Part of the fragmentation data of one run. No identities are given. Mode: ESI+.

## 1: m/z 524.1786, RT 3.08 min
| m/z | rel. int. |
|---|---|
| 142.0621 | 7 |
| 227.9863 | 61 |
| 229.9838 | 55 |
| 267.0919 | 7 |
| 280.1009 | 11 |
| 289.1058 | 11 |
| 301.1238 | 7 |
| 314.1318 | 8 |
| 315.1239 | 9 |
| 323.1384 | 24 |
| 324.1289 | 7 |
| 337.1383 | 16 |
| 338.0934 | 6 |
| 346.1433 | 23 |
| 352.0456 | 26 |
| 354.0435 | 35 |
| 355.0488 | 7 |
| 403.1156 | 7 |
| 421.1327 | 9 |
| 465.1363 | 6 |
| 466.1385 | 6 |
| 477.1732 | 12 |
| 501.1690 | 7 |
| 502.1672 | 7 |
| 514.1715 | 16 |
| 515.1783 | 20 |
| 515.6760 | 6 |
| 524.1774 | 100 |

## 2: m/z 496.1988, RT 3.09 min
| m/z | rel. int. |
|---|---|
| 114.0639 | 51 |
| 136.0877 | 78 |
| 142.0626 | 66 |
| 149.0623 | 12 |
| 153.1149 | 12 |
| 167.0587 | 29 |
| 179.0602 | 13 |
| 181.1141 | 33 |
| 186.1270 | 12 |
| 209.1104 | 19 |
| 224.0886 | 23 |
| 227.9856 | 100 |
| 229.9837 | 77 |
| 230.9872 | 19 |
| 243.1177 | 21 |
| 250.1010 | 23 |
| 264.1587 | 23 |
| 268.1151 | 80 |
| 269.1210 | 16 |
| 283.1570 | 13 |
| 292.1516 | 13 |
| 339.7023 | 25 |
| 353.7011 | 23 |
| 373.0681 | 28 |
| 375.0633 | 16 |
| 385.2032 | 14 |
| 391.1860 | 20 |
| 409.2009 | 25 |

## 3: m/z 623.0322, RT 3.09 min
| m/z | rel. int. |
|---|---|
| 269.9236 | 4 |
| 289.9300 | 5 |
| 331.9428 | 8 |
| 351.9503 | 6 |
| 393.9619 | 15 |
| 395.9577 | 4 |
| 413.9689 | 11 |
| 415.9662 | 11 |
| 455.9829 | 14 |
| 457.9775 | 5 |
| 475.9889 | 17 |
| 477.9850 | 31 |
| 540.0043 | 81 |
| 541.0070 | 9 |
| 558.0149 | 25 |
| 623.0315 | 100 |

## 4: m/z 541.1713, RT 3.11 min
| m/z | rel. int. |
|---|---|
| 142.0630 | 8 |
| 227.9854 | 50 |
| 229.9837 | 52 |
| 267.0934 | 6 |
| 280.1005 | 8 |
| 289.1056 | 7 |
| 318.1191 | 6 |
| 332.1172 | 6 |
| 340.1319 | 14 |
| 354.1303 | 15 |
| 363.1349 | 17 |
| 386.0315 | 27 |
| 388.0295 | 26 |
| 389.6508 | 6 |
| 421.1359 | 9 |
| 477.1724 | 12 |
| 482.1331 | 6 |
| 483.1299 | 6 |
| 510.1507 | 6 |
| 515.1899 | 13 |
| 518.1580 | 9 |
| 518.6608 | 7 |
| 519.1569 | 11 |
| 531.1650 | 15 |
| 531.6649 | 8 |
| 532.1655 | 18 |
| 532.6666 | 10 |
| 541.1710 | 100 |

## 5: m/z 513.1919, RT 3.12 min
| m/z | rel. int. |
|---|---|
| 114.0652 | 42 |
| 120.0548 | 16 |
| 142.0629 | 63 |
| 167.0604 | 24 |
| 170.0756 | 100 |
| 171.0789 | 15 |
| 179.0618 | 11 |
| 187.1032 | 14 |
| 215.1009 | 40 |
| 224.0866 | 20 |
| 227.9854 | 77 |
| 229.9836 | 84 |
| 243.0989 | 19 |
| 250.1033 | 12 |
| 268.1153 | 74 |
| 269.1200 | 11 |
| 298.1438 | 23 |
| 321.1462 | 9 |
| 326.1443 | 9 |
| 356.6967 | 19 |
| 357.1957 | 9 |
| 361.6876 | 18 |
| 370.6936 | 27 |
| 371.1963 | 11 |
| 373.0674 | 13 |
| 375.0656 | 15 |
| 391.1902 | 27 |
| 409.2003 | 26 |

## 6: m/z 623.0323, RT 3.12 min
| m/z | rel. int. |
|---|---|
| 289.9301 | 4 |
| 331.9430 | 11 |
| 351.9513 | 7 |
| 353.9457 | 4 |
| 393.9633 | 15 |
| 413.9712 | 10 |
| 415.9670 | 9 |
| 455.9818 | 14 |
| 457.9791 | 5 |
| 475.9897 | 17 |
| 477.9843 | 29 |
| 540.0042 | 81 |
| 541.0073 | 9 |
| 558.0149 | 29 |
| 623.0321 | 100 |

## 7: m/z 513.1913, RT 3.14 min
| m/z | rel. int. |
|---|---|
| 74.0286 | 10 |
| 114.0649 | 34 |
| 120.0552 | 18 |
| 142.0627 | 49 |
| 167.0603 | 27 |
| 170.0757 | 100 |
| 171.0784 | 11 |
| 185.0733 | 11 |
| 187.1028 | 13 |
| 215.1006 | 33 |
| 220.1161 | 11 |
| 224.0865 | 19 |
| 227.9855 | 77 |
| 229.9838 | 83 |
| 243.0996 | 17 |
| 243.1136 | 16 |
| 250.1041 | 10 |
| 268.1152 | 77 |
| 269.1196 | 14 |
| 298.1446 | 17 |
| 356.6971 | 16 |
| 361.6867 | 16 |
| 370.6933 | 19 |
| 371.1974 | 10 |
| 373.0670 | 10 |
| 375.0671 | 10 |
| 391.1886 | 27 |
| 409.2018 | 22 |

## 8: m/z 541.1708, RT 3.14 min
| m/z | rel. int. |
|---|---|
| 227.9848 | 69 |
| 228.9890 | 8 |
| 229.9832 | 61 |
| 258.0864 | 9 |
| 267.0942 | 10 |
| 280.0999 | 14 |
| 289.1056 | 9 |
| 318.1167 | 8 |
| 331.1259 | 8 |
| 332.1188 | 7 |
| 340.1321 | 16 |
| 341.1223 | 7 |
| 354.1315 | 17 |
| 363.1357 | 20 |
| 386.0310 | 34 |
| 388.0291 | 27 |
| 389.0309 | 8 |
| 421.1337 | 8 |
| 477.1717 | 12 |
| 509.1554 | 8 |
| 515.1895 | 15 |
| 518.1604 | 10 |
| 519.1575 | 13 |
| 519.6586 | 8 |
| 531.1679 | 16 |
| 532.1650 | 17 |
| 532.6668 | 15 |
| 541.1700 | 100 |

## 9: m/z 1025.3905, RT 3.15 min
| m/z | rel. int. |
|---|---|
| 74.0275 | 7 |
| 120.0556 | 11 |
| 158.0753 | 10 |
| 187.1041 | 26 |
| 188.1077 | 7 |
| 215.1015 | 50 |
| 216.1023 | 12 |
| 227.9853 | 30 |
| 229.9830 | 21 |
| 243.0971 | 100 |
| 244.1006 | 28 |
| 268.1164 | 40 |
| 326.1401 | 13 |
| 327.1433 | 7 |
| 373.0685 | 13 |
| 375.0661 | 10 |
| 391.1911 | 10 |
| 409.2016 | 40 |
| 410.2025 | 13 |
| 498.0989 | 91 |
| 499.1031 | 24 |
| 500.0971 | 90 |
| 501.1003 | 16 |
| 581.1332 | 9 |
| 583.1336 | 7 |
| 882.3105 | 10 |
| 1023.3819 | 10 |
| 1025.3845 | 14 |

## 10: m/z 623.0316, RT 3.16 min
| m/z | rel. int. |
|---|---|
| 269.9214 | 4 |
| 289.9315 | 5 |
| 290.9161 | 3 |
| 291.9274 | 4 |
| 331.9435 | 9 |
| 351.9494 | 6 |
| 353.9456 | 4 |
| 393.9634 | 20 |
| 395.9580 | 4 |
| 413.9708 | 13 |
| 415.9669 | 13 |
| 455.9823 | 17 |
| 457.9777 | 5 |
| 475.9885 | 19 |
| 477.9840 | 30 |
| 478.9858 | 5 |
| 532.1656 | 4 |
| 540.0037 | 80 |
| 541.0056 | 10 |
| 558.0157 | 28 |
| 623.0319 | 100 |

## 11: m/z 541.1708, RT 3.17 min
| m/z | rel. int. |
|---|---|
| 227.9848 | 68 |
| 228.9865 | 10 |
| 229.9844 | 98 |
| 280.0996 | 10 |
| 318.1174 | 10 |
| 331.1262 | 9 |
| 332.1225 | 11 |
| 340.1340 | 23 |
| 354.1317 | 22 |
| 363.1362 | 19 |
| 386.0293 | 30 |
| 388.0313 | 35 |
| 389.0356 | 9 |
| 389.6513 | 8 |
| 421.1366 | 12 |
| 477.1704 | 14 |
| 482.1293 | 9 |
| 483.1291 | 11 |
| 515.1854 | 22 |
| 518.1543 | 10 |
| 519.1556 | 10 |
| 531.1654 | 23 |
| 531.6672 | 11 |
| 532.1649 | 20 |
| 532.6672 | 10 |
| 533.1975 | 9 |
| 539.2020 | 8 |
| 541.1705 | 100 |

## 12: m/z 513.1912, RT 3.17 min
| m/z | rel. int. |
|---|---|
| 74.0290 | 13 |
| 114.0654 | 44 |
| 120.0560 | 14 |
| 142.0629 | 60 |
| 167.0604 | 20 |
| 170.0751 | 100 |
| 171.0776 | 22 |
| 179.0606 | 15 |
| 187.1055 | 13 |
| 215.1019 | 33 |
| 220.1175 | 22 |
| 224.0855 | 20 |
| 227.9857 | 77 |
| 229.9821 | 94 |
| 243.0983 | 22 |
| 250.1052 | 16 |
| 268.1154 | 74 |
| 298.1442 | 20 |
| 299.1495 | 13 |
| 308.1483 | 13 |
| 326.1540 | 12 |
| 356.6997 | 17 |
| 361.6853 | 18 |
| 371.1955 | 13 |
| 373.0675 | 18 |
| 375.0690 | 16 |
| 391.1851 | 19 |
| 409.2013 | 29 |

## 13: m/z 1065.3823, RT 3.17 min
| m/z | rel. int. |
|---|---|
| 229.9863 | 2 |
| 251.1326 | 1 |
| 269.1374 | 1 |
| 322.1721 | 1 |
| 431.1980 | 1 |
| 498.0972 | 2 |
| 531.6666 | 1 |
| 540.1774 | 3 |
| 540.6777 | 2 |
| 541.1689 | 5 |
| 541.6730 | 2 |
| 663.3160 | 1 |
| 709.3192 | 1 |
| 864.0834 | 1 |
| 948.3031 | 2 |
| 1003.3090 | 1 |
| 1021.3547 | 1 |
| 1022.3655 | 1 |
| 1043.4667 | 1 |
| 1045.3777 | 2 |
| 1046.3676 | 2 |
| 1047.3815 | 3 |
| 1048.3682 | 1 |
| 1061.4395 | 9 |
| 1062.4490 | 8 |
| 1063.3834 | 87 |
| 1063.6132 | 1 |
| 1065.3839 | 100 |

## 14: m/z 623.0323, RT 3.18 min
| m/z | rel. int. |
|---|---|
| 289.9309 | 5 |
| 331.9437 | 8 |
| 333.9394 | 4 |
| 351.9511 | 6 |
| 353.9451 | 4 |
| 393.9630 | 17 |
| 395.9588 | 4 |
| 413.9709 | 12 |
| 415.9663 | 9 |
| 455.9828 | 14 |
| 457.9781 | 4 |
| 475.9900 | 15 |
| 477.9848 | 30 |
| 540.0033 | 81 |
| 541.0032 | 8 |
| 558.0143 | 22 |
| 623.0313 | 100 |

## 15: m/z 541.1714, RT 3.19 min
| m/z | rel. int. |
|---|---|
| 142.0641 | 12 |
| 227.9859 | 64 |
| 229.9834 | 100 |
| 230.9889 | 12 |
| 280.0984 | 13 |
| 289.1035 | 11 |
| 340.1342 | 26 |
| 354.0424 | 16 |
| 354.1303 | 32 |
| 363.1351 | 23 |
| 386.0298 | 38 |
| 387.0354 | 10 |
| 388.0359 | 24 |
| 421.1373 | 14 |
| 477.1687 | 10 |
| 483.1272 | 10 |
| 510.1514 | 10 |
| 515.1899 | 20 |
| 518.1572 | 16 |
| 519.1562 | 12 |
| 531.1641 | 23 |
| 531.6705 | 10 |
| 532.1619 | 18 |
| 532.6611 | 13 |
| 538.1997 | 19 |
| 538.6998 | 14 |
| 539.1997 | 35 |
| 541.1699 | 86 |

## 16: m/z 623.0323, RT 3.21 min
| m/z | rel. int. |
|---|---|
| 289.9313 | 7 |
| 290.9148 | 4 |
| 331.9440 | 9 |
| 351.9518 | 7 |
| 353.9482 | 4 |
| 393.9645 | 19 |
| 413.9708 | 13 |
| 415.9658 | 14 |
| 455.9836 | 15 |
| 457.9793 | 6 |
| 475.9898 | 20 |
| 477.9845 | 31 |
| 478.9822 | 4 |
| 540.0034 | 86 |
| 541.0056 | 10 |
| 558.0153 | 29 |
| 623.0314 | 100 |

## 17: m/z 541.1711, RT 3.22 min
| m/z | rel. int. |
|---|---|
| 142.0631 | 7 |
| 227.9864 | 68 |
| 229.9833 | 56 |
| 230.9860 | 10 |
| 258.0882 | 7 |
| 280.1012 | 9 |
| 289.1050 | 9 |
| 331.1252 | 9 |
| 340.1344 | 22 |
| 354.1316 | 22 |
| 363.1354 | 18 |
| 386.0323 | 27 |
| 388.0284 | 27 |
| 389.0296 | 8 |
| 403.1231 | 6 |
| 421.1387 | 9 |
| 477.1773 | 11 |
| 483.1288 | 7 |
| 510.1538 | 8 |
| 515.1887 | 15 |
| 516.1860 | 6 |
| 518.1624 | 7 |
| 518.6605 | 7 |
| 519.1566 | 8 |
| 519.6565 | 6 |
| 531.1682 | 24 |
| 532.1669 | 19 |
| 541.1698 | 100 |

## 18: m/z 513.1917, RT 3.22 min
| m/z | rel. int. |
|---|---|
| 114.0651 | 28 |
| 120.0545 | 22 |
| 142.0617 | 59 |
| 167.0613 | 22 |
| 170.0762 | 100 |
| 184.0324 | 27 |
| 187.1032 | 15 |
| 215.1008 | 32 |
| 224.0852 | 15 |
| 227.9852 | 88 |
| 229.9832 | 69 |
| 243.1007 | 36 |
| 268.1156 | 76 |
| 298.1423 | 18 |
| 308.0924 | 19 |
| 336.1581 | 16 |
| 356.6938 | 15 |
| 361.6872 | 21 |
| 362.1892 | 19 |
| 370.6921 | 21 |
| 371.1938 | 14 |
| 373.0683 | 19 |
| 375.0633 | 13 |
| 391.1868 | 26 |
| 409.1995 | 28 |
| 455.6706 | 14 |
| 492.1953 | 13 |
| 505.2046 | 17 |

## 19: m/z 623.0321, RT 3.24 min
| m/z | rel. int. |
|---|---|
| 287.9343 | 4 |
| 289.9305 | 7 |
| 290.9147 | 4 |
| 329.9483 | 4 |
| 331.9425 | 9 |
| 351.9507 | 8 |
| 353.9458 | 4 |
| 393.9637 | 17 |
| 413.9701 | 12 |
| 415.9662 | 12 |
| 455.9832 | 19 |
| 457.9799 | 5 |
| 475.9888 | 16 |
| 477.9850 | 31 |
| 478.9821 | 4 |
| 540.0035 | 88 |
| 541.0051 | 11 |
| 558.0139 | 27 |
| 623.0316 | 100 |

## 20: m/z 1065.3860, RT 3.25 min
| m/z | rel. int. |
|---|---|
| 167.0608 | 4 |
| 209.1116 | 6 |
| 226.9360 | 3 |
| 243.0992 | 5 |
| 324.1467 | 6 |
| 464.1155 | 3 |
| 498.1069 | 3 |
| 500.0957 | 3 |
| 546.0756 | 3 |
| 611.1927 | 3 |
| 916.2207 | 4 |
| 1061.4381 | 4 |
| 1063.3842 | 95 |
| 1065.3845 | 100 |

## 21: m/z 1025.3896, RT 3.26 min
| m/z | rel. int. |
|---|---|
| 120.0539 | 5 |
| 140.0833 | 9 |
| 168.0823 | 29 |
| 184.0323 | 17 |
| 215.1006 | 21 |
| 227.9855 | 6 |
| 243.0983 | 59 |
| 244.1017 | 6 |
| 269.1356 | 20 |
| 308.1517 | 7 |
| 326.1423 | 9 |
| 329.1145 | 7 |
| 334.1687 | 5 |
| 409.2033 | 8 |
| 417.2084 | 19 |
| 435.2165 | 47 |
| 436.2206 | 13 |
| 454.1493 | 100 |
| 455.1521 | 22 |
| 456.1444 | 26 |
| 457.1451 | 9 |
| 498.0950 | 9 |
| 500.0958 | 12 |
| 537.1847 | 7 |
| 1005.4525 | 25 |
| 1006.4592 | 11 |
| 1007.4498 | 11 |
| 1008.4634 | 11 |

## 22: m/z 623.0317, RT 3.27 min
| m/z | rel. int. |
|---|---|
| 125.9671 | 4 |
| 269.9240 | 4 |
| 289.9308 | 6 |
| 309.9418 | 4 |
| 331.9433 | 11 |
| 351.9516 | 9 |
| 353.9455 | 4 |
| 393.9633 | 19 |
| 395.9576 | 4 |
| 413.9716 | 11 |
| 415.9662 | 11 |
| 455.9823 | 15 |
| 457.9800 | 6 |
| 475.9911 | 19 |
| 477.9856 | 35 |
| 478.9835 | 5 |
| 540.0038 | 90 |
| 541.0057 | 10 |
| 558.0167 | 29 |
| 623.0322 | 100 |

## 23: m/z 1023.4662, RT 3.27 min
| m/z | rel. int. |
|---|---|
| 120.0549 | 5 |
| 140.0834 | 11 |
| 168.0808 | 24 |
| 184.0324 | 22 |
| 186.0299 | 6 |
| 187.1041 | 8 |
| 215.0995 | 21 |
| 243.0982 | 56 |
| 244.1004 | 9 |
| 269.1356 | 24 |
| 326.1398 | 6 |
| 329.1166 | 5 |
| 334.1659 | 6 |
| 417.2069 | 30 |
| 418.2100 | 5 |
| 435.2180 | 52 |
| 436.2195 | 12 |
| 454.1480 | 100 |
| 455.1499 | 26 |
| 456.1445 | 31 |
| 457.1487 | 8 |
| 537.1884 | 11 |
| 538.1906 | 5 |
| 987.4438 | 5 |
| 1005.4577 | 31 |
| 1006.4619 | 18 |
| 1007.4547 | 14 |
| 1008.4562 | 6 |

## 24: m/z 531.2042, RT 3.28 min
| m/z | rel. int. |
|---|---|
| 140.0835 | 6 |
| 168.0814 | 5 |
| 184.0324 | 40 |
| 185.0370 | 6 |
| 186.0321 | 15 |
| 271.0956 | 5 |
| 302.1157 | 9 |
| 322.1230 | 5 |
| 342.0803 | 31 |
| 344.0755 | 5 |
| 344.1382 | 5 |
| 353.1395 | 18 |
| 367.1410 | 14 |
| 376.1444 | 13 |
| 402.6541 | 6 |
| 447.1452 | 5 |
| 472.6607 | 12 |
| 473.1669 | 9 |
| 481.6682 | 5 |
| 482.1681 | 5 |
| 500.1840 | 5 |
| 501.1790 | 5 |
| 503.1932 | 6 |
| 509.1906 | 9 |
| 522.1993 | 16 |
| 522.7010 | 10 |
| 523.1996 | 5 |
| 531.2048 | 100 |

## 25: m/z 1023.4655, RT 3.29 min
| m/z | rel. int. |
|---|---|
| 120.0550 | 6 |
| 140.0836 | 15 |
| 168.0817 | 32 |
| 184.0319 | 25 |
| 186.0298 | 7 |
| 187.1035 | 11 |
| 215.0998 | 29 |
| 223.1251 | 6 |
| 241.1407 | 5 |
| 243.0973 | 62 |
| 244.1013 | 7 |
| 269.1360 | 28 |
| 298.1414 | 5 |
| 326.1417 | 8 |
| 417.2068 | 24 |
| 418.2105 | 6 |
| 435.2180 | 56 |
| 436.2197 | 13 |
| 454.1486 | 100 |
| 455.1513 | 29 |
| 456.1442 | 29 |
| 457.1492 | 10 |
| 537.1882 | 10 |
| 763.3493 | 5 |
| 1005.4536 | 29 |
| 1006.4601 | 17 |
| 1007.4547 | 14 |
| 1008.4592 | 6 |

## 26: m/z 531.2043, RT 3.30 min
| m/z | rel. int. |
|---|---|
| 120.0591 | 7 |
| 140.0834 | 19 |
| 168.0815 | 9 |
| 184.0316 | 52 |
| 186.0293 | 17 |
| 215.1001 | 7 |
| 271.0941 | 8 |
| 293.1061 | 6 |
| 302.1146 | 9 |
| 342.0812 | 32 |
| 344.0760 | 18 |
| 352.0467 | 8 |
| 353.1400 | 9 |
| 364.1096 | 6 |
| 367.1407 | 16 |
| 376.1457 | 17 |
| 451.1516 | 6 |
| 465.1645 | 6 |
| 472.6572 | 10 |
| 473.6571 | 7 |
| 481.6682 | 7 |
| 503.1895 | 12 |
| 509.1917 | 8 |
| 509.6899 | 14 |
| 522.1979 | 25 |
| 522.7015 | 10 |
| 523.1997 | 9 |
| 531.2052 | 100 |

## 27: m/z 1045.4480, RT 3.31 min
| m/z | rel. int. |
|---|---|
| 167.0606 | 5 |
| 168.0829 | 11 |
| 187.1022 | 6 |
| 215.0999 | 22 |
| 216.1122 | 5 |
| 227.9844 | 24 |
| 229.9835 | 12 |
| 243.0956 | 29 |
| 244.1116 | 4 |
| 268.1163 | 30 |
| 269.1299 | 6 |
| 326.1365 | 6 |
| 339.1870 | 4 |
| 391.1882 | 6 |
| 409.2024 | 8 |
| 410.2061 | 7 |
| 435.2226 | 4 |
| 498.0991 | 25 |
| 499.1084 | 6 |
| 500.1012 | 47 |
| 501.0997 | 8 |
| 583.1342 | 9 |
| 1024.3765 | 4 |
| 1025.3871 | 11 |
| 1026.4045 | 5 |
| 1028.3760 | 4 |
| 1043.4070 | 12 |
| 1045.4432 | 100 |

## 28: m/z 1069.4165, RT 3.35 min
| m/z | rel. int. |
|---|---|
| 120.0548 | 8 |
| 140.0835 | 22 |
| 168.0811 | 39 |
| 187.1039 | 9 |
| 215.1009 | 37 |
| 227.9852 | 30 |
| 229.9832 | 21 |
| 241.1392 | 7 |
| 243.0978 | 86 |
| 244.1001 | 14 |
| 269.1367 | 35 |
| 298.1439 | 8 |
| 308.1505 | 9 |
| 326.1445 | 8 |
| 334.1672 | 11 |
| 417.2066 | 33 |
| 435.2195 | 63 |
| 436.2208 | 16 |
| 498.0995 | 100 |
| 499.1032 | 23 |
| 500.0972 | 97 |
| 501.0998 | 24 |
| 581.1438 | 10 |
| 583.1379 | 7 |
| 1049.4061 | 24 |
| 1050.4076 | 16 |
| 1051.4109 | 32 |
| 1052.4069 | 17 |

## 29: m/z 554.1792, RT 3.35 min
| m/z | rel. int. |
|---|---|
| 168.0796 | 11 |
| 227.9853 | 71 |
| 229.9844 | 55 |
| 230.9861 | 10 |
| 233.0783 | 7 |
| 293.1085 | 9 |
| 302.1107 | 8 |
| 353.1404 | 15 |
| 354.1313 | 8 |
| 367.1405 | 19 |
| 376.1438 | 24 |
| 386.0313 | 22 |
| 388.0259 | 26 |
| 447.1503 | 8 |
| 495.1431 | 7 |
| 503.1878 | 13 |
| 504.6502 | 13 |
| 523.6700 | 8 |
| 531.1629 | 12 |
| 532.1688 | 9 |
| 532.6675 | 8 |
| 536.1635 | 10 |
| 541.2028 | 13 |
| 544.1725 | 10 |
| 544.6697 | 12 |
| 545.1734 | 13 |
| 545.6747 | 14 |
| 554.1788 | 100 |

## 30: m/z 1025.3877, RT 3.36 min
| m/z | rel. int. |
|---|---|
| 142.0631 | 12 |
| 155.0587 | 7 |
| 167.0604 | 19 |
| 187.1040 | 12 |
| 215.1008 | 40 |
| 225.1065 | 90 |
| 226.1103 | 11 |
| 227.9842 | 17 |
| 229.9832 | 19 |
| 243.0974 | 85 |
| 244.1003 | 12 |
| 250.1037 | 35 |
| 298.1442 | 11 |
| 308.1476 | 10 |
| 326.1409 | 20 |
| 391.1903 | 72 |
| 392.1943 | 16 |
| 498.0983 | 100 |
| 499.1005 | 24 |
| 500.0967 | 88 |
| 501.0992 | 25 |
| 581.1360 | 21 |
| 583.1374 | 18 |
| 584.1393 | 8 |
| 1005.3773 | 17 |
| 1006.3793 | 11 |
| 1007.3861 | 20 |
| 1008.3836 | 11 |

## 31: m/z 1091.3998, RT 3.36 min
| m/z | rel. int. |
|---|---|
| 229.9848 | 2 |
| 243.1037 | 2 |
| 244.1013 | 3 |
| 268.1176 | 6 |
| 324.1540 | 4 |
| 326.1578 | 3 |
| 342.1555 | 4 |
| 413.1736 | 3 |
| 434.1777 | 2 |
| 457.2060 | 4 |
| 500.0865 | 5 |
| 555.1901 | 4 |
| 570.2642 | 2 |
| 935.4022 | 2 |
| 960.0536 | 3 |
| 1045.3634 | 5 |
| 1046.3693 | 4 |
| 1074.3860 | 3 |
| 1089.4010 | 68 |
| 1091.3999 | 100 |

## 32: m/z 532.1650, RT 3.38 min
| m/z | rel. int. |
|---|---|
| 114.0646 | 14 |
| 120.0552 | 24 |
| 140.0816 | 14 |
| 142.0625 | 24 |
| 167.0607 | 12 |
| 168.0812 | 19 |
| 170.0754 | 47 |
| 215.0990 | 26 |
| 224.0873 | 12 |
| 227.9855 | 81 |
| 229.9828 | 100 |
| 230.9870 | 14 |
| 268.1140 | 24 |
| 271.0936 | 18 |
| 280.1000 | 32 |
| 331.1238 | 22 |
| 345.1265 | 23 |
| 354.1325 | 18 |
| 386.0313 | 23 |
| 388.0291 | 40 |
| 409.2000 | 12 |
| 429.1423 | 12 |
| 447.1571 | 13 |
| 474.1231 | 21 |
| 503.1921 | 20 |
| 522.1748 | 12 |
| 523.1595 | 22 |
| 532.1665 | 52 |

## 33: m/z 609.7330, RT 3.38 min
| m/z | rel. int. |
|---|---|
| 70.0328 | 10 |
| 106.0370 | 16 |
| 140.0833 | 80 |
| 141.0887 | 16 |
| 151.0669 | 11 |
| 162.0340 | 13 |
| 168.0809 | 100 |
| 179.0606 | 15 |
| 186.0922 | 10 |
| 196.0910 | 7 |
| 227.9848 | 24 |
| 229.9834 | 17 |
| 243.0634 | 13 |
| 251.1272 | 12 |
| 334.1662 | 12 |
| 335.1751 | 8 |
| 375.0684 | 9 |
| 408.2425 | 8 |
| 414.7197 | 10 |
| 417.2071 | 28 |
| 418.2188 | 7 |
| 435.2350 | 16 |
| 436.2348 | 25 |
| 449.2349 | 11 |
| 449.7430 | 9 |
| 473.1940 | 9 |
| 565.7478 | 10 |
| 566.2455 | 10 |

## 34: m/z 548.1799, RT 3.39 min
| m/z | rel. int. |
|---|---|
| 142.0603 | 10 |
| 227.9861 | 84 |
| 228.9899 | 10 |
| 229.9846 | 52 |
| 280.1058 | 10 |
| 289.1019 | 9 |
| 318.1208 | 9 |
| 354.0424 | 12 |
| 354.1328 | 11 |
| 386.0306 | 28 |
| 387.0413 | 9 |
| 388.0307 | 33 |
| 389.0341 | 16 |
| 421.1316 | 12 |
| 426.1062 | 15 |
| 469.1281 | 10 |
| 477.1713 | 9 |
| 504.1599 | 11 |
| 505.1684 | 8 |
| 525.1691 | 8 |
| 525.6837 | 9 |
| 534.1847 | 10 |
| 538.1735 | 14 |
| 538.6776 | 11 |
| 539.1803 | 18 |
| 539.6797 | 26 |
| 540.1720 | 9 |
| 548.1822 | 100 |

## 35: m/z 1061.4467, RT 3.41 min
| m/z | rel. int. |
|---|---|
| 243.0954 | 2 |
| 268.1148 | 1 |
| 500.0971 | 4 |
| 501.1017 | 2 |
| 538.7000 | 1 |
| 539.2045 | 3 |
| 539.7021 | 1 |
| 1015.4325 | 3 |
| 1016.4182 | 1 |
| 1017.4304 | 2 |
| 1018.4086 | 1 |
| 1040.4148 | 1 |
| 1041.4238 | 2 |
| 1043.4286 | 1 |
| 1059.4460 | 100 |
| 1061.4453 | 94 |

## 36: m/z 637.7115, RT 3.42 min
| m/z | rel. int. |
|---|---|
| 227.9860 | 9 |
| 229.9821 | 7 |
| 335.1256 | 7 |
| 503.1498 | 5 |
| 504.1508 | 4 |
| 512.1570 | 88 |
| 512.6613 | 42 |
| 513.1564 | 100 |
| 513.6592 | 44 |
| 514.1587 | 21 |
| 514.6558 | 5 |
| 515.1664 | 6 |
| 536.1519 | 7 |
| 544.1576 | 25 |
| 544.6609 | 9 |
| 545.1565 | 33 |
| 545.6602 | 13 |
| 546.1564 | 8 |
| 604.7115 | 24 |
| 605.2214 | 9 |
| 605.7128 | 26 |
| 606.2151 | 18 |
| 606.7215 | 6 |
| 607.7205 | 11 |
| 608.2236 | 8 |
| 608.7236 | 9 |
| 609.2223 | 9 |
| 637.7124 | 30 |

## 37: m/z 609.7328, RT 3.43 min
| m/z | rel. int. |
|---|---|
| 70.0328 | 19 |
| 116.0449 | 7 |
| 140.0834 | 96 |
| 141.0866 | 12 |
| 156.0787 | 7 |
| 168.0807 | 100 |
| 169.0867 | 7 |
| 179.0613 | 7 |
| 186.0919 | 15 |
| 223.1274 | 11 |
| 227.9842 | 22 |
| 229.9834 | 23 |
| 241.1387 | 6 |
| 243.0642 | 8 |
| 251.1247 | 14 |
| 334.1649 | 15 |
| 342.6796 | 7 |
| 356.6811 | 7 |
| 357.1774 | 7 |
| 360.1478 | 6 |
| 375.0639 | 6 |
| 400.2124 | 6 |
| 414.2137 | 7 |
| 417.2089 | 37 |
| 418.2076 | 6 |
| 435.2339 | 12 |
| 436.2397 | 20 |
| 449.2337 | 13 |

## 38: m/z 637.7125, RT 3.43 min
| m/z | rel. int. |
|---|---|
| 208.0790 | 5 |
| 227.9835 | 6 |
| 229.9821 | 7 |
| 335.1236 | 7 |
| 499.1483 | 5 |
| 504.1518 | 6 |
| 512.1570 | 97 |
| 512.6601 | 32 |
| 513.1563 | 100 |
| 513.6566 | 44 |
| 514.1606 | 15 |
| 515.1618 | 6 |
| 516.1758 | 5 |
| 544.1559 | 22 |
| 544.6566 | 14 |
| 545.1573 | 35 |
| 545.6566 | 20 |
| 546.1573 | 6 |
| 604.7132 | 18 |
| 605.2135 | 14 |
| 605.7125 | 24 |
| 606.2118 | 16 |
| 606.7170 | 6 |
| 607.7208 | 14 |
| 608.2234 | 6 |
| 608.7233 | 13 |
| 609.2249 | 5 |
| 637.7117 | 32 |

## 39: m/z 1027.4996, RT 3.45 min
| m/z | rel. int. |
|---|---|
| 184.0329 | 13 |
| 187.1028 | 7 |
| 215.1020 | 19 |
| 243.0971 | 49 |
| 244.0992 | 11 |
| 308.1491 | 72 |
| 309.1518 | 13 |
| 326.1606 | 83 |
| 327.1647 | 19 |
| 329.1149 | 10 |
| 356.1886 | 7 |
| 439.2489 | 85 |
| 440.2522 | 21 |
| 454.1480 | 100 |
| 455.1510 | 28 |
| 456.1471 | 32 |
| 457.1495 | 7 |
| 567.2347 | 9 |
| 749.3470 | 7 |
| 767.3580 | 13 |
| 768.3631 | 6 |
| 769.3494 | 7 |
| 868.4100 | 21 |
| 869.4133 | 14 |
| 870.4075 | 8 |
| 1009.4866 | 29 |
| 1010.4897 | 15 |
| 1011.4862 | 9 |

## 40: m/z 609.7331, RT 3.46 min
| m/z | rel. int. |
|---|---|
| 70.0338 | 12 |
| 106.0378 | 14 |
| 140.0833 | 100 |
| 141.0865 | 10 |
| 151.0632 | 7 |
| 156.0776 | 6 |
| 162.0309 | 6 |
| 168.0811 | 93 |
| 169.0856 | 9 |
| 179.0604 | 9 |
| 186.0920 | 9 |
| 223.1271 | 7 |
| 227.9859 | 20 |
| 229.9840 | 30 |
| 243.0654 | 10 |
| 251.1226 | 13 |
| 334.1669 | 24 |
| 356.6802 | 7 |
| 357.1791 | 6 |
| 360.1485 | 7 |
| 385.6975 | 6 |
| 414.2164 | 8 |
| 417.2072 | 24 |
| 418.2141 | 6 |
| 435.2322 | 11 |
| 436.2375 | 14 |
| 437.2417 | 6 |
| 449.2370 | 14 |

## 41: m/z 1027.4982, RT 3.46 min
| m/z | rel. int. |
|---|---|
| 167.0596 | 8 |
| 184.0331 | 15 |
| 186.0308 | 7 |
| 215.1008 | 17 |
| 243.0965 | 56 |
| 244.0999 | 14 |
| 308.1491 | 84 |
| 309.1526 | 14 |
| 326.1612 | 84 |
| 327.1634 | 18 |
| 329.1160 | 7 |
| 393.2482 | 7 |
| 421.2390 | 8 |
| 439.2499 | 74 |
| 440.2519 | 15 |
| 454.1479 | 100 |
| 455.1498 | 34 |
| 456.1459 | 30 |
| 457.1489 | 8 |
| 567.2365 | 10 |
| 767.3560 | 15 |
| 868.4045 | 25 |
| 869.4064 | 11 |
| 870.4119 | 9 |
| 991.4762 | 7 |
| 1009.4887 | 22 |
| 1010.4957 | 18 |
| 1011.4819 | 10 |

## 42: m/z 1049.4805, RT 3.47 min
| m/z | rel. int. |
|---|---|
| 391.1862 | 5 |
| 498.1014 | 13 |
| 644.0198 | 7 |
| 727.3697 | 5 |
| 900.0622 | 4 |
| 1001.4139 | 4 |
| 1005.4540 | 6 |
| 1046.3783 | 10 |
| 1047.3572 | 5 |
| 1049.4830 | 100 |

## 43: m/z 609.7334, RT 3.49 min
| m/z | rel. int. |
|---|---|
| 70.0340 | 7 |
| 123.0648 | 8 |
| 140.0836 | 100 |
| 141.0868 | 14 |
| 156.0816 | 9 |
| 162.0343 | 9 |
| 168.0813 | 76 |
| 169.0869 | 9 |
| 179.0589 | 8 |
| 186.0933 | 10 |
| 227.9857 | 8 |
| 229.9851 | 17 |
| 251.1237 | 17 |
| 306.1801 | 7 |
| 326.1033 | 12 |
| 334.1655 | 25 |
| 356.6761 | 10 |
| 417.2089 | 24 |
| 418.2171 | 7 |
| 435.2245 | 12 |
| 436.2373 | 15 |
| 524.1492 | 21 |
| 524.6451 | 16 |
| 525.1397 | 25 |
| 525.6400 | 16 |
| 545.2780 | 7 |
| 553.1486 | 17 |
| 555.6769 | 7 |

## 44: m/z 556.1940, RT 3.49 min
| m/z | rel. int. |
|---|---|
| 227.9860 | 38 |
| 229.9835 | 43 |
| 282.1201 | 6 |
| 295.1237 | 10 |
| 304.1317 | 8 |
| 333.1411 | 7 |
| 355.1573 | 11 |
| 355.6580 | 7 |
| 369.1541 | 8 |
| 378.1596 | 12 |
| 386.0306 | 20 |
| 388.0293 | 25 |
| 389.0331 | 5 |
| 497.6520 | 6 |
| 507.2202 | 13 |
| 524.1772 | 7 |
| 525.1752 | 9 |
| 525.6785 | 8 |
| 533.1810 | 10 |
| 533.6844 | 8 |
| 534.1816 | 18 |
| 534.6841 | 7 |
| 545.2365 | 15 |
| 546.1915 | 12 |
| 546.6899 | 7 |
| 547.1895 | 15 |
| 547.6902 | 7 |
| 556.1945 | 100 |

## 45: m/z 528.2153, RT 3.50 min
| m/z | rel. int. |
|---|---|
| 114.0647 | 46 |
| 120.0546 | 21 |
| 142.0628 | 91 |
| 167.0599 | 11 |
| 170.0755 | 100 |
| 185.0731 | 19 |
| 215.1012 | 44 |
| 220.1170 | 11 |
| 226.1397 | 25 |
| 227.9854 | 74 |
| 228.9860 | 11 |
| 229.9844 | 87 |
| 243.0974 | 22 |
| 254.1353 | 18 |
| 298.1643 | 34 |
| 308.1484 | 55 |
| 309.1514 | 11 |
| 326.1606 | 22 |
| 328.1912 | 18 |
| 366.2057 | 12 |
| 371.7208 | 18 |
| 373.0676 | 14 |
| 375.0625 | 15 |
| 376.7133 | 39 |
| 377.2152 | 31 |
| 385.7198 | 24 |
| 468.2536 | 19 |
| 512.2841 | 16 |

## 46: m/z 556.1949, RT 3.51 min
| m/z | rel. int. |
|---|---|
| 227.9863 | 49 |
| 228.9905 | 8 |
| 229.9843 | 47 |
| 273.1110 | 12 |
| 282.1163 | 8 |
| 304.1299 | 8 |
| 333.1403 | 16 |
| 355.1551 | 16 |
| 369.1550 | 10 |
| 378.1609 | 13 |
| 386.0311 | 25 |
| 388.0283 | 20 |
| 389.0318 | 6 |
| 476.1435 | 9 |
| 496.6514 | 7 |
| 498.1562 | 6 |
| 507.2215 | 10 |
| 524.1785 | 8 |
| 533.1827 | 17 |
| 533.6821 | 8 |
| 534.1833 | 17 |
| 534.6842 | 10 |
| 545.2374 | 20 |
| 546.1904 | 15 |
| 546.6917 | 10 |
| 547.1879 | 17 |
| 547.6901 | 10 |
| 556.1944 | 100 |

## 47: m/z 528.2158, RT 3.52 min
| m/z | rel. int. |
|---|---|
| 86.0670 | 12 |
| 114.0644 | 77 |
| 142.0621 | 100 |
| 167.0584 | 12 |
| 170.0763 | 69 |
| 171.0771 | 14 |
| 185.0718 | 22 |
| 215.1006 | 50 |
| 226.1375 | 17 |
| 227.9851 | 67 |
| 229.9840 | 60 |
| 243.0936 | 18 |
| 254.1364 | 18 |
| 298.1611 | 23 |
| 308.1475 | 49 |
| 309.1587 | 15 |
| 311.1711 | 12 |
| 326.1638 | 25 |
| 328.1928 | 43 |
| 366.2133 | 15 |
| 371.7189 | 13 |
| 372.2233 | 14 |
| 373.0664 | 13 |
| 376.7120 | 37 |
| 385.7186 | 13 |
| 425.2340 | 15 |
| 468.2574 | 12 |
| 512.2834 | 14 |

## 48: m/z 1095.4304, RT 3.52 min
| m/z | rel. int. |
|---|---|
| 136.0509 | 1 |
| 433.2292 | 1 |
| 499.2701 | 1 |
| 545.6992 | 1 |
| 556.7169 | 1 |
| 853.3072 | 1 |
| 884.2689 | 1 |
| 961.4308 | 1 |
| 1034.4142 | 1 |
| 1049.3965 | 3 |
| 1050.4269 | 2 |
| 1051.4044 | 4 |
| 1052.4021 | 3 |
| 1075.4282 | 3 |
| 1076.4152 | 2 |
| 1077.4093 | 2 |
| 1091.3995 | 1 |
| 1093.4303 | 97 |
| 1095.4291 | 100 |

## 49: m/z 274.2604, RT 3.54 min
| m/z | rel. int. |
|---|---|
| 70.0312 | 2 |
| 84.9301 | 6 |
| 88.0461 | 4 |
| 103.0678 | 2 |
| 106.0578 | 7 |
| 174.8796 | 4 |
| 176.9169 | 2 |
| 194.9224 | 2 |
| 198.9810 | 2 |
| 210.9369 | 2 |
| 212.2206 | 2 |
| 256.2498 | 13 |
| 257.2525 | 1 |
| 274.2610 | 100 |

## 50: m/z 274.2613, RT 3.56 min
| m/z | rel. int. |
|---|---|
| 70.0326 | 2 |
| 84.9324 | 2 |
| 88.0460 | 11 |
| 99.9571 | 2 |
| 102.0630 | 5 |
| 106.0602 | 7 |
| 140.8919 | 2 |
| 158.9076 | 2 |
| 170.9379 | 2 |
| 174.9450 | 2 |
| 176.9151 | 2 |
| 210.8984 | 2 |
| 230.2339 | 2 |
| 230.9447 | 2 |
| 256.2488 | 16 |
| 257.2554 | 2 |
| 274.2607 | 100 |

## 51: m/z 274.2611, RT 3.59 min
| m/z | rel. int. |
|---|---|
| 84.9299 | 2 |
| 88.0453 | 11 |
| 102.0643 | 5 |
| 106.0596 | 8 |
| 170.9384 | 3 |
| 186.9115 | 2 |
| 194.9238 | 3 |
| 214.8998 | 3 |
| 224.9912 | 3 |
| 230.1253 | 2 |
| 230.2334 | 3 |
| 256.2496 | 17 |
| 257.2541 | 8 |
| 274.2609 | 100 |

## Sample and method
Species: Cyanobacteria
MS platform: maXis
Method: C18 reversed phase, ESI, maXis Q-TOF
Study: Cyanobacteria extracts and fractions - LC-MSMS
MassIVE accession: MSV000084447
